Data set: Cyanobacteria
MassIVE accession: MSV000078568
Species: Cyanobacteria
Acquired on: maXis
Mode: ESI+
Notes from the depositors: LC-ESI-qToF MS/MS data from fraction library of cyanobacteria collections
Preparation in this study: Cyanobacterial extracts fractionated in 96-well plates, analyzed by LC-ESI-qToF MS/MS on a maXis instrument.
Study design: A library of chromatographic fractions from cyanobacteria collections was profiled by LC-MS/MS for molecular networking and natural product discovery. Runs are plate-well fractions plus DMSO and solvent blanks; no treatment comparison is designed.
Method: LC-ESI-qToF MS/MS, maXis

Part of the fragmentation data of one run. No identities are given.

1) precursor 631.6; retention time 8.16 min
327.2 <100>;
328.2 <31>;
631.5 <21>;
345.2 <20>;
430.9 <8>;
362.9 <7>;
227.0 <6>;
325.3 <5>;
288.9 <5>;
135.1 <4>;
97.4 <4>;
87.2 <4>;
346.2 <4>;
204.0 <4>;
161.1 <4>;
91.5 <4>;
495.9 <4>;
420.2 <3>;
159.1 <3>;
289.0 <3>;
314.8 <3>;
315.3 <3>

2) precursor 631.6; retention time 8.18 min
327.2 <100>;
345.2 <36>;
328.2 <33>;
631.5 <24>;
288.9 <14>;
362.9 <13>;
226.9 <12>;
346.2 <11>;
430.9 <11>;
453.9 <10>;
433.2 <10>;
631.5 <10>;
203.1 <10>;
348.2 <10>;
277.1 <10>;
173.1 <9>;
245.7 <9>;
328.2 <9>;
329.2 <9>;
628.3 <9>;
280.2 <9>;
631.4 <9>

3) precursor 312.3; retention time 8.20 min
228.1 <100>;
312.2 <61>;
229.1 <11>;
227.1 <7>;
230.1 <7>;
145.5 <5>;
284.4 <4>;
266.7 <4>;
109.1 <4>;
167.1 <4>;
240.1 <3>;
251.2 <3>;
294.2 <3>;
214.9 <3>;
312.1 <3>;
81.4 <3>;
230.8 <3>;
283.1 <3>;
285.2 <3>;
288.2 <3>;
120.0 <3>;
225.1 <3>

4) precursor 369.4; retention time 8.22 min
327.2 <100>;
328.2 <31>;
369.3 <28>;
369.3 <25>;
183.1 <19>;
345.2 <16>;
329.2 <10>;
149.1 <9>;
324.4 <9>;
308.1 <9>;
199.1 <8>;
367.2 <8>;
367.3 <8>;
229.1 <8>;
156.0 <8>;
262.2 <7>;
306.6 <7>;
182.9 <7>;
309.9 <7>;
367.2 <7>;
271.1 <7>;
310.1 <7>

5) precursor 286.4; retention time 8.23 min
286.3 <100>;
220.9 <10>;
206.1 <7>;
284.3 <5>;
265.1 <5>;
284.3 <4>;
245.0 <4>;
182.7 <4>;
211.1 <3>;
222.9 <3>;
127.2 <3>;
147.4 <3>;
159.0 <3>;
207.2 <3>;
250.1 <3>;
268.3 <3>;
99.1 <3>;
206.9 <3>;
217.1 <3>;
250.9 <3>;
156.1 <3>;
165.4 <3>

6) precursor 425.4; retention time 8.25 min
425.3 <100>;
288.9 <8>;
301.1 <6>;
311.9 <4>;
120.7 <3>;
302.1 <3>;
199.2 <3>;
268.3 <3>;
346.2 <3>;
411.9 <3>;
216.6 <3>;
133.1 <3>;
159.0 <3>;
311.2 <3>;
155.1 <3>;
115.0 <3>;
182.3 <3>;
247.1 <3>;
140.1 <3>;
175.3 <3>;
227.1 <3>;
307.9 <3>

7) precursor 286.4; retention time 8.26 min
286.3 <100>;
220.9 <15>;
268.3 <9>;
233.2 <6>;
281.1 <6>;
216.4 <5>;
228.1 <5>;
218.2 <5>;
96.2 <5>;
139.1 <5>;
284.3 <5>;
215.6 <5>;
221.1 <4>;
257.2 <4>;
276.3 <4>;
286.4 <4>;
77.0 <4>;
252.2 <4>;
284.2 <4>;
284.3 <4>;
220.9 <4>

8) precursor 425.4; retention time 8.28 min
425.3 <100>;
327.2 <9>;
113.2 <8>;
265.1 <8>;
250.7 <7>;
116.2 <7>;
288.9 <7>;
255.5 <7>;
204.9 <7>;
99.4 <7>;
129.0 <7>;
203.4 <7>;
307.9 <6>;
311.2 <6>;
407.7 <6>;
119.1 <6>;
295.1 <6>;
328.2 <6>;
218.9 <6>;
232.9 <6>;
423.8 <6>;
283.8 <6>

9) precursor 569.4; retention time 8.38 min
569.2 <100>;
227.0 <9>;
288.9 <9>;
263.1 <7>;
362.9 <6>;
569.3 <6>;
430.9 <6>;
534.8 <5>;
381.2 <5>;
260.2 <4>;
183.1 <4>;
404.1 <4>;
440.1 <4>;
536.4 <4>;
555.3 <4>;
410.3 <4>;
454.2 <4>;
209.1 <4>;
393.0 <4>;
459.3 <4>;
494.6 <4>;
156.1 <4>

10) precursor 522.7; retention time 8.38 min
522.6 <100>;
364.3 <12>;
348.1 <11>;
448.7 <11>;
294.1 <11>;
307.1 <11>;
398.8 <11>;
288.9 <11>;
228.1 <11>;
134.9 <10>;
325.2 <10>;
362.2 <10>;
255.1 <10>;
456.8 <10>;
446.2 <9>;
505.3 <9>;
164.8 <9>;
365.2 <9>;
499.6 <9>;
156.1 <9>;
299.2 <9>;
422.1 <9>

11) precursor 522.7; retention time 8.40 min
522.6 <100>;
385.2 <12>;
520.2 <11>;
444.4 <11>;
278.2 <10>;
436.7 <10>;
153.1 <10>;
175.1 <9>;
141.2 <9>;
413.2 <9>;
147.2 <9>;
227.0 <9>;
196.0 <8>;
270.3 <8>;
327.2 <8>;
202.6 <8>;
309.2 <8>;
325.1 <8>;
292.9 <8>;
311.5 <8>;
193.1 <8>;
287.1 <8>

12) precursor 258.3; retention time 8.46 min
258.3 <100>;
221.0 <11>;
200.9 <10>;
109.1 <9>;
189.2 <9>;
185.0 <9>;
149.1 <8>;
222.2 <8>;
102.3 <8>;
141.1 <8>;
240.8 <8>;
136.9 <8>;
213.2 <8>;
68.8 <7>;
181.0 <7>;
187.1 <7>;
113.1 <7>;
256.2 <7>;
141.0 <7>;
122.1 <6>;
179.0 <6>;
256.3 <6>

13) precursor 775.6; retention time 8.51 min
399.2 <100>;
400.2 <33>;
401.2 <11>;
402.2 <8>;
403.2 <3>;
775.4 <3>;
503.3 <2>;
399.3 <2>;
300.1 <2>;
405.3 <2>;
244.1 <2>;
690.8 <2>;
702.8 <2>;
211.6 <2>;
245.0 <2>;
540.9 <1>;
49.3 <1>;
329.1 <1>;
164.2 <1>;
401.3 <1>;
149.6 <1>;
775.5 <1>

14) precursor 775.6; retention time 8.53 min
399.2 <100>;
400.2 <27>;
401.2 <13>;
402.2 <3>;
399.9 <1>

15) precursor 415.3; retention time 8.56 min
415.2 <100>;
413.3 <8>;
413.3 <8>;
318.2 <7>;
198.9 <6>;
337.9 <5>;
157.1 <5>;
344.2 <4>;
149.0 <4>;
195.1 <4>;
318.2 <4>;
386.8 <4>;
46.4 <4>;
165.1 <4>;
199.1 <4>;
246.1 <4>;
216.9 <4>;
288.2 <4>;
307.2 <4>;
147.8 <4>;
227.1 <4>;
233.1 <4>

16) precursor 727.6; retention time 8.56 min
399.2 <100>;
400.2 <24>;
401.2 <11>;
402.2 <4>;
351.2 <4>;
156.1 <3>;
243.1 <3>;
226.9 <3>;
399.3 <2>;
288.9 <2>;
308.6 <2>;
399.8 <2>;
301.8 <2>;
320.9 <2>;
431.3 <2>;
244.1 <2>;
59.4 <2>;
212.1 <2>;
417.2 <2>;
159.0 <2>;
275.2 <2>;
518.2 <2>

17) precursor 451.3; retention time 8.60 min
451.2 <100>;
451.3 <17>;
181.1 <15>;
266.1 <14>;
161.1 <13>;
112.6 <12>;
217.6 <12>;
201.0 <12>;
271.1 <11>;
449.4 <11>;
183.1 <11>;
233.0 <11>;
402.2 <11>;
235.0 <10>;
436.7 <10>;
177.1 <10>;
291.2 <10>;
449.3 <10>;
336.2 <10>;
136.1 <9>;
227.0 <9>;
289.2 <9>

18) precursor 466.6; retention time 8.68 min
466.5 <100>;
199.1 <13>;
466.8 <9>;
181.1 <6>;
307.2 <5>;
399.2 <5>;
196.6 <4>;
466.3 <4>;
197.1 <4>;
185.1 <3>;
111.0 <3>;
201.0 <3>;
466.5 <3>;
139.1 <3>;
151.1 <3>;
252.1 <3>;
466.3 <3>;
214.2 <3>;
268.1 <3>;
45.1 <3>;
169.1 <3>;
171.1 <3>

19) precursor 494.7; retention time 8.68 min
494.6 <100>;
227.0 <12>;
288.9 <10>;
294.9 <8>;
121.2 <7>;
166.2 <7>;
321.2 <7>;
183.1 <7>;
228.0 <7>;
321.1 <7>;
494.4 <6>;
301.1 <6>;
425.0 <6>;
280.1 <6>;
494.7 <6>;
332.2 <6>;
492.6 <6>;
251.2 <6>;
281.2 <6>;
492.4 <6>;
133.0 <6>;
409.3 <6>

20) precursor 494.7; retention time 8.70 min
494.6 <100>;
457.3 <13>;
288.9 <12>;
226.9 <11>;
220.9 <7>;
159.0 <7>;
197.1 <6>;
356.9 <6>;
384.7 <5>;
95.0 <4>;
171.1 <4>;
399.2 <4>;
495.0 <4>;
59.4 <4>;
359.9 <4>;
223.1 <4>;
205.9 <4>;
436.2 <4>;
462.1 <4>;
294.9 <4>;
233.1 <4>;
301.1 <4>

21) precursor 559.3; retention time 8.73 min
559.1 <100>;
288.9 <22>;
559.4 <12>;
287.2 <9>;
559.4 <9>;
559.5 <8>;
194.1 <7>;
322.0 <6>;
448.2 <6>;
556.3 <6>;
557.4 <6>;
236.1 <6>;
343.2 <6>;
229.0 <6>;
365.9 <6>;
443.2 <6>;
403.3 <5>;
184.1 <5>;
208.1 <5>;
178.1 <5>;
226.9 <5>;
347.1 <5>

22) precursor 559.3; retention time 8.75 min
559.1 <100>;
288.9 <1>;
424.9 <1>;
356.9 <1>;
559.4 <1>;
357.1 <1>;
526.3 <1>;
226.9 <1>;
278.3 <1>;
304.2 <1>;
557.3 <1>;
280.1 <1>;
283.1 <1>;
548.0 <1>;
366.9 <1>;
197.1 <1>;
159.0 <1>;
435.4 <1>

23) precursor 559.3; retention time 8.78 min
559.1 <100>;
373.1 <2>;
559.5 <2>;
551.9 <2>;
556.3 <1>;
424.9 <1>;
557.3 <1>;
288.9 <1>;
557.4 <1>;
559.4 <1>;
525.3 <1>;
292.5 <1>;
202.1 <1>;
464.8 <1>;
485.9 <1>;
212.1 <1>;
371.1 <1>;
333.1 <1>;
497.1 <1>;
517.7 <1>;
512.8 <1>;
382.2 <1>

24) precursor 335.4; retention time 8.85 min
335.3 <100>;
306.9 <8>;
277.2 <7>;
333.2 <7>;
305.2 <7>;
212.7 <6>;
246.5 <6>;
335.3 <6>;
258.3 <6>;
116.0 <6>;
297.2 <5>;
335.1 <5>;
241.7 <5>;
275.2 <5>;
303.2 <5>;
310.9 <5>;
201.0 <5>;
240.3 <5>;
333.3 <5>;
335.2 <5>;
107.7 <5>;
108.1 <5>

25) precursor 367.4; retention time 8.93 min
367.3 <100>;
365.3 <15>;
223.0 <12>;
367.3 <11>;
252.9 <10>;
235.1 <10>;
289.3 <10>;
367.2 <9>;
318.1 <9>;
367.2 <9>;
301.2 <9>;
351.7 <9>;
214.1 <9>;
253.1 <9>;
169.0 <9>;
256.1 <9>;
355.1 <9>;
113.0 <8>;
365.2 <8>;
204.2 <8>;
323.0 <8>;
254.2 <8>

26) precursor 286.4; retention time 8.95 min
284.3 <100>;
286.3 <94>;
156.2 <3>;
269.3 <3>;
163.8 <3>;
184.3 <3>;
180.2 <3>;
134.9 <3>;
250.6 <3>;
128.6 <3>;
127.2 <2>;
88.4 <2>;
188.9 <2>;
242.1 <2>;
91.1 <2>;
144.1 <2>;
193.1 <2>;
206.1 <2>;
213.9 <2>;
228.9 <2>;
240.1 <2>;
244.2 <2>

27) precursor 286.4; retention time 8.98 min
286.3 <100>;
284.3 <55>;
220.9 <5>;
65.8 <3>;
218.9 <3>;
235.1 <3>;
196.2 <3>;
247.1 <3>;
181.5 <3>;
284.7 <3>;
121.0 <3>;
281.0 <3>;
176.1 <3>;
218.1 <3>;
234.2 <3>;
283.2 <3>;
236.1 <3>;
116.1 <3>;
248.2 <3>;
130.3 <3>;
174.0 <3>;
284.1 <3>

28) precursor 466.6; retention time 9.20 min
466.5 <100>;
447.8 <5>;
348.5 <3>;
429.4 <3>;
234.1 <3>;
398.8 <3>;
78.4 <3>;
157.5 <3>;
305.9 <3>;
130.2 <3>;
451.2 <3>;
434.7 <3>;
182.0 <3>;
197.1 <3>;
270.3 <3>;
311.7 <3>;
331.9 <2>;
450.4 <2>;
108.1 <2>;
184.1 <2>;
263.7 <2>;
466.3 <2>

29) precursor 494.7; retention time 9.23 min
494.6 <100>;
288.9 <9>;
226.9 <9>;
270.3 <8>;
243.3 <6>;
242.3 <5>;
222.5 <4>;
235.1 <4>;
426.3 <4>;
381.3 <4>;
240.3 <4>;
211.1 <4>;
106.1 <4>;
172.8 <4>;
294.8 <4>;
331.3 <4>;
451.3 <4>;
411.2 <3>;
428.2 <3>;
297.1 <3>;
454.2 <3>;
393.5 <3>

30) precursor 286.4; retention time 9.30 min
286.3 <100>;
284.3 <11>;
286.4 <5>;
266.7 <4>;
202.1 <4>;
257.2 <4>;
181.3 <3>;
177.2 <3>;
264.7 <3>;
268.3 <3>;
144.1 <3>;
167.8 <3>;
269.1 <3>;
167.7 <3>;
225.2 <3>;
284.3 <3>;
76.9 <2>;
256.1 <2>;
286.2 <2>;
126.1 <2>;
149.1 <2>;
286.1 <2>

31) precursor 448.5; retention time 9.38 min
448.4 <100>;
430.4 <19>;
431.4 <18>;
277.2 <18>;
306.2 <13>;
206.2 <10>;
307.2 <9>;
292.2 <9>;
193.1 <7>;
294.2 <7>;
345.2 <7>;
446.3 <7>;
332.3 <7>;
207.2 <7>;
164.1 <6>;
225.1 <6>;
276.2 <6>;
248.2 <6>;
309.2 <6>;
445.3 <6>;
166.1 <5>;
250.2 <5>

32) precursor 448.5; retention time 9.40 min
448.4 <100>;
306.2 <28>;
277.2 <22>;
276.2 <21>;
430.4 <21>;
164.1 <17>;
193.1 <14>;
309.2 <13>;
278.2 <13>;
248.2 <12>;
227.0 <11>;
234.2 <10>;
151.1 <9>;
242.9 <8>;
292.2 <8>;
307.2 <7>;
346.3 <7>;
236.2 <7>;
320.3 <6>;
332.3 <6>;
280.2 <5>;
221.2 <5>

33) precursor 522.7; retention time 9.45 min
522.6 <100>;
489.3 <4>;
226.9 <3>;
520.6 <3>;
270.3 <3>;
206.1 <2>;
501.8 <2>;
506.4 <2>;
478.1 <2>;
506.9 <2>;
359.8 <2>;
372.2 <2>;
492.7 <2>;
261.1 <2>;
181.1 <2>;
264.1 <2>;
250.7 <2>;
494.8 <2>;
165.2 <2>;
336.8 <2>;
386.2 <2>;
405.8 <2>

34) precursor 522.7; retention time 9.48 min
522.6 <100>;
270.3 <7>;
181.0 <3>;
257.0 <3>;
205.1 <3>;
417.2 <3>;
453.3 <3>;
522.3 <2>;
184.9 <2>;
133.1 <2>;
442.1 <2>;
330.8 <2>;
159.0 <2>;
76.4 <2>;
320.9 <2>;
235.1 <2>;
325.1 <2>;
327.2 <2>;
396.2 <2>;
519.3 <2>;
277.1 <2>;
288.9 <2>

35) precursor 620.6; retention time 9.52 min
620.4 <100>;
620.9 <37>;
618.4 <20>;
617.4 <8>;
292.2 <6>;
522.6 <6>;
618.6 <5>;
538.3 <5>;
617.9 <5>;
232.1 <5>;
308.2 <5>;
144.1 <5>;
452.3 <5>;
597.3 <5>;
501.3 <5>;
610.5 <5>;
296.1 <5>;
618.9 <5>;
209.6 <4>;
229.1 <4>;
462.3 <4>;
617.9 <4>

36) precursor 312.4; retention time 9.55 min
312.3 <100>;
237.1 <8>;
161.1 <8>;
312.2 <8>;
290.2 <8>;
149.1 <7>;
185.9 <7>;
312.4 <7>;
295.2 <7>;
174.9 <7>;
286.9 <6>;
310.1 <6>;
191.1 <6>;
310.2 <6>;
154.0 <6>;
240.9 <6>;
242.9 <6>;
272.2 <6>;
310.2 <6>;
310.3 <6>;
162.9 <6>;
201.1 <6>

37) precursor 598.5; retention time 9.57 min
598.4 <100>;
598.9 <51>;
596.9 <9>;
159.0 <8>;
596.4 <8>;
362.9 <7>;
214.9 <5>;
562.4 <5>;
266.8 <5>;
295.2 <5>;
464.9 <5>;
503.3 <5>;
286.2 <5>;
200.0 <5>;
517.1 <5>;
314.2 <5>;
381.2 <5>;
565.3 <5>;
594.0 <5>;
595.4 <5>;
598.6 <5>;
556.5 <5>

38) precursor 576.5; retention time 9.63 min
576.4 <100>;
576.9 <31>;
573.4 <11>;
421.3 <10>;
288.9 <10>;
489.1 <10>;
305.2 <9>;
443.3 <9>;
161.0 <9>;
540.1 <8>;
395.2 <8>;
191.0 <8>;
306.9 <7>;
461.2 <7>;
574.5 <7>;
565.4 <7>;
177.1 <6>;
357.2 <6>;
160.1 <6>;
371.1 <6>;
399.3 <6>;
465.2 <6>

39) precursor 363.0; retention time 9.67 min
227.0 <100>;
159.0 <56>;
361.2 <18>;
361.2 <15>;
360.2 <15>;
217.1 <14>;
161.0 <14>;
50.4 <13>;
227.7 <13>;
190.9 <12>;
336.0 <12>;
362.7 <11>;
264.2 <11>;
207.1 <10>;
99.5 <10>;
184.9 <10>;
195.1 <10>;
297.2 <10>;
361.1 <9>;
91.0 <9>;
208.9 <9>;
164.0 <8>

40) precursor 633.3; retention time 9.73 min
633.2 <100>;
227.0 <14>;
362.9 <9>;
598.4 <7>;
633.2 <5>;
430.9 <5>;
633.4 <5>;
498.9 <4>;
455.4 <4>;
515.4 <3>;
594.7 <3>;
228.0 <3>;
159.0 <3>;
181.1 <3>;
386.2 <3>;
579.1 <3>;
297.1 <3>;
363.9 <3>;
420.8 <3>;
440.3 <3>;
545.1 <3>;
460.5 <3>

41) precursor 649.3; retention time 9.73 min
649.1 <100>;
647.4 <11>;
226.9 <9>;
273.2 <7>;
378.9 <7>;
613.0 <7>;
159.0 <6>;
181.1 <6>;
411.3 <5>;
467.3 <5>;
647.3 <5>;
246.1 <5>;
430.9 <5>;
188.9 <5>;
446.9 <5>;
616.3 <5>;
649.5 <5>;
264.9 <5>;
646.3 <5>;
173.1 <4>;
340.9 <4>;
457.8 <4>

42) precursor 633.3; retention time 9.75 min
633.2 <100>;
226.9 <6>;
362.9 <5>;
430.9 <4>;
598.4 <2>;
159.0 <2>;
631.4 <2>;
498.9 <2>;
633.4 <1>;
447.1 <1>;
214.1 <1>;
599.4 <1>;
372.1 <1>;
629.9 <1>;
373.1 <1>;
121.0 <1>;
192.1 <1>;
596.9 <1>;
493.3 <1>;
546.5 <1>;
629.5 <1>;
294.9 <1>

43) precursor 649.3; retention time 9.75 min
649.1 <100>;
647.4 <8>;
514.8 <6>;
442.9 <6>;
303.2 <5>;
515.9 <5>;
647.5 <5>;
159.0 <5>;
252.9 <5>;
364.8 <5>;
449.3 <5>;
491.9 <5>;
109.7 <5>;
380.0 <5>;
580.4 <5>;
227.9 <4>;
511.1 <4>;
568.4 <4>;
648.9 <4>;
430.9 <4>;
435.4 <4>;
447.3 <4>

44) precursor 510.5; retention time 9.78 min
510.3 <100>;
510.8 <57>;
508.6 <26>;
499.4 <13>;
439.2 <12>;
227.0 <12>;
507.3 <11>;
503.2 <10>;
400.2 <8>;
366.7 <8>;
96.4 <8>;
400.9 <8>;
500.3 <8>;
316.2 <8>;
355.2 <8>;
161.1 <7>;
225.3 <7>;
242.9 <7>;
373.2 <7>;
309.1 <7>;
422.8 <7>;
474.3 <7>

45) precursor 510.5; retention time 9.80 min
510.3 <100>;
510.8 <53>;
508.6 <21>;
499.3 <10>;
374.9 <5>;
144.1 <5>;
510.3 <5>;
306.9 <4>;
210.1 <4>;
507.1 <4>;
254.3 <4>;
508.4 <4>;
336.3 <4>;
418.8 <4>;
57.2 <4>;
216.9 <4>;
499.9 <4>;
404.8 <4>;
507.8 <4>;
250.1 <3>;
292.9 <3>;
308.9 <3>

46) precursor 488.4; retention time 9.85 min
488.3 <100>;
488.8 <72>;
424.9 <9>;
477.3 <9>;
486.4 <7>;
287.1 <6>;
57.6 <6>;
488.5 <5>;
215.6 <5>;
421.2 <5>;
227.0 <5>;
246.5 <5>;
486.3 <5>;
163.1 <5>;
485.3 <5>;
488.1 <5>;
485.4 <5>;
298.7 <4>;
401.4 <4>;
471.8 <4>;
200.1 <4>;
429.3 <4>

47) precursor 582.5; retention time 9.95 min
582.4 <100>;
582.9 <31>;
227.0 <14>;
580.4 <10>;
538.3 <9>;
447.9 <9>;
580.5 <9>;
197.1 <8>;
382.2 <8>;
446.9 <8>;
205.1 <7>;
362.9 <7>;
524.8 <7>;
244.0 <7>;
580.7 <7>;
163.9 <7>;
239.1 <7>;
564.9 <7>;
229.0 <7>;
234.1 <7>;
444.8 <7>;
305.2 <7>

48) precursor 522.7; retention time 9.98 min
522.6 <100>;
320.9 <3>;
520.6 <3>;
388.9 <2>;
456.8 <2>;
520.4 <1>;
448.5 <1>;
488.3 <1>;
363.2 <1>;
402.1 <1>;
144.1 <1>;
519.4 <1>;
264.2 <1>;
464.5 <1>;
386.7 <1>;
225.1 <1>;
441.4 <1>;
193.1 <1>;
342.2 <1>;
266.1 <1>;
483.3 <1>;
453.3 <1>

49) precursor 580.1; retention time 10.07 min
227.0 <100>;
306.9 <56>;
571.9 <54>;
243.2 <52>;
91.0 <51>;
577.9 <42>;
466.2 <40>;
461.1 <36>;
135.6 <35>;
379.9 <35>;
578.4 <35>;
311.9 <35>;
405.2 <35>;
166.9 <34>;
235.1 <34>;
365.2 <34>;
579.8 <34>;
252.9 <33>;
72.5 <32>;
266.0 <32>;
359.2 <31>;
368.3 <31>

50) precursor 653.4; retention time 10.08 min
653.3 <100>;
579.3 <34>;
226.9 <14>;
580.3 <14>;
465.2 <13>;
535.3 <13>;
480.2 <10>;
466.2 <9>;
456.8 <9>;
594.3 <9>;
159.0 <8>;
653.5 <8>;
242.9 <7>;
536.3 <7>;
294.9 <7>;
503.2 <7>;
323.2 <6>;
541.7 <6>;
235.1 <6>;
582.4 <6>;
311.3 <6>;
288.9 <6>

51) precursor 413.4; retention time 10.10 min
413.3 <100>;
411.5 <31>;
410.5 <19>;
371.2 <11>;
411.3 <9>;
301.1 <7>;
400.3 <7>;
413.2 <5>;
388.2 <5>;
297.2 <5>;
343.1 <5>;
346.9 <5>;
173.1 <5>;
297.7 <5>;
272.3 <5>;
389.7 <5>;
159.0 <4>;
301.6 <4>;
269.2 <4>;
368.7 <4>;
200.9 <4>;
373.0 <4>

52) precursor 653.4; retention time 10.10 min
653.3 <100>;
579.3 <37>;
227.0 <29>;
580.3 <26>;
465.2 <14>;
594.3 <12>;
263.1 <9>;
535.3 <9>;
481.3 <9>;
536.3 <8>;
208.6 <7>;
653.1 <7>;
479.2 <7>;
517.1 <7>;
620.9 <7>;
639.2 <7>;
104.3 <7>;
182.2 <7>;
294.9 <7>;
449.3 <7>;
621.4 <7>;
634.9 <7>

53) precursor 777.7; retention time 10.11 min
777.6 <100>;
226.9 <36>;
367.2 <12>;
305.1 <11>;
320.9 <10>;
775.6 <10>;
371.0 <10>;
274.1 <9>;
306.9 <9>;
490.3 <9>;
775.5 <9>;
508.5 <9>;
343.9 <9>;
371.1 <9>;
494.6 <9>;
495.3 <9>;
640.8 <9>;
705.5 <9>;
244.9 <9>;
428.4 <9>;
536.9 <9>;
669.1 <9>

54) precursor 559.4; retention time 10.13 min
355.1 <100>;
444.2 <23>;
559.4 <20>;
559.5 <12>;
357.1 <12>;
445.2 <11>;
356.1 <10>;
230.9 <9>;
355.7 <9>;
179.1 <9>;
422.3 <9>;
289.0 <8>;
288.9 <8>;
351.3 <8>;
301.2 <8>;
183.1 <8>;
277.9 <8>;
334.2 <8>;
341.0 <8>;
274.2 <7>;
347.2 <7>;
427.0 <7>

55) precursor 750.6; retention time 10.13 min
709.4 <100>;
711.4 <46>;
710.4 <46>;
712.4 <20>;
694.3 <11>;
226.9 <10>;
713.4 <8>;
695.3 <8>;
708.9 <7>;
709.2 <7>;
446.9 <7>;
321.1 <7>;
407.8 <7>;
96.2 <6>;
441.3 <6>;
280.9 <6>;
631.4 <6>;
242.9 <6>;
277.2 <6>;
709.5 <6>;
711.5 <6>;
255.1 <5>

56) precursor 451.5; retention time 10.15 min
451.4 <100>;
413.3 <13>;
339.2 <5>;
297.2 <4>;
400.8 <4>;
414.3 <4>;
449.2 <4>;
166.1 <4>;
294.2 <4>;
357.2 <4>;
435.4 <4>;
157.0 <4>;
177.1 <4>;
335.2 <4>;
105.1 <4>;
259.0 <4>;
448.3 <4>;
254.9 <4>;
271.6 <4>;
326.1 <4>;
344.7 <4>;
247.2 <4>

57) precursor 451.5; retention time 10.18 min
451.4 <100>;
413.3 <28>;
381.3 <12>;
179.1 <9>;
195.5 <9>;
385.2 <9>;
209.1 <8>;
409.3 <8>;
213.0 <8>;
236.1 <8>;
447.8 <8>;
190.9 <8>;
451.3 <8>;
235.1 <8>;
318.9 <8>;
199.0 <8>;
306.9 <8>;
187.0 <7>;
268.9 <7>;
449.3 <7>;
250.2 <7>;
373.2 <7>

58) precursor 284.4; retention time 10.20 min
284.3 <100>;
96.6 <2>;
148.0 <2>;
265.4 <2>;
159.0 <2>;
132.1 <2>;
154.0 <2>;
281.8 <2>;
113.1 <2>;
163.2 <2>;
150.0 <2>;
157.4 <2>;
193.5 <2>;
50.9 <2>;
160.2 <2>;
245.9 <2>;
134.4 <2>;
271.2 <2>;
157.1 <2>;
168.0 <2>;
207.1 <2>;
247.2 <2>

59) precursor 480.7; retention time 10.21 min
480.5 <100>;
322.1 <6>;
385.2 <6>;
390.9 <6>;
442.3 <6>;
411.4 <5>;
214.1 <5>;
267.1 <5>;
444.8 <5>;
464.9 <5>;
64.4 <5>;
441.4 <5>;
279.1 <5>;
347.3 <5>;
235.2 <4>;
243.1 <4>;
345.9 <4>;
477.4 <4>;
156.1 <4>;
480.7 <4>;
353.9 <4>;
306.3 <4>

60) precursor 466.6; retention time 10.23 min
466.5 <100>;
254.1 <4>;
181.1 <4>;
183.1 <3>;
310.2 <3>;
242.3 <2>;
214.2 <2>;
164.1 <2>;
233.1 <2>;
237.1 <2>;
307.1 <2>;
354.2 <2>;
253.1 <1>;
270.3 <1>;
329.2 <1>;
212.1 <1>;
331.2 <1>;
466.8 <1>;
218.3 <1>;
283.0 <1>;
237.2 <1>;
243.3 <1>

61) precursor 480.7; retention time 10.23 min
480.5 <100>;
241.3 <8>;
478.5 <7>;
199.0 <6>;
113.1 <6>;
226.9 <6>;
401.0 <6>;
253.9 <6>;
138.0 <6>;
242.9 <6>;
175.9 <6>;
312.3 <6>;
325.2 <6>;
345.1 <6>;
371.2 <6>;
480.5 <6>;
282.1 <5>;
255.1 <5>;
256.3 <5>;
464.5 <5>;
478.3 <5>

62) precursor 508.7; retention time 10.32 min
508.6 <100>;
371.2 <17>;
306.9 <17>;
227.0 <15>;
309.1 <11>;
228.0 <10>;
389.2 <8>;
491.3 <8>;
375.2 <7>;
64.1 <7>;
147.1 <7>;
210.1 <7>;
263.2 <7>;
329.9 <7>;
291.2 <7>;
294.9 <7>;
249.2 <7>;
489.8 <7>;
506.8 <7>;
254.2 <7>;
281.1 <7>;
485.4 <7>

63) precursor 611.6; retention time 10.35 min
611.4 <100>;
611.9 <70>;
227.0 <6>;
472.9 <6>;
609.4 <4>;
232.7 <4>;
456.8 <4>;
611.2 <3>;
156.5 <3>;
606.9 <3>;
116.0 <3>;
404.9 <3>;
477.0 <3>;
272.2 <3>;
250.9 <3>;
272.7 <3>;
356.3 <3>;
422.5 <3>;
428.3 <3>;
474.9 <3>;
608.9 <3>;
600.9 <3>
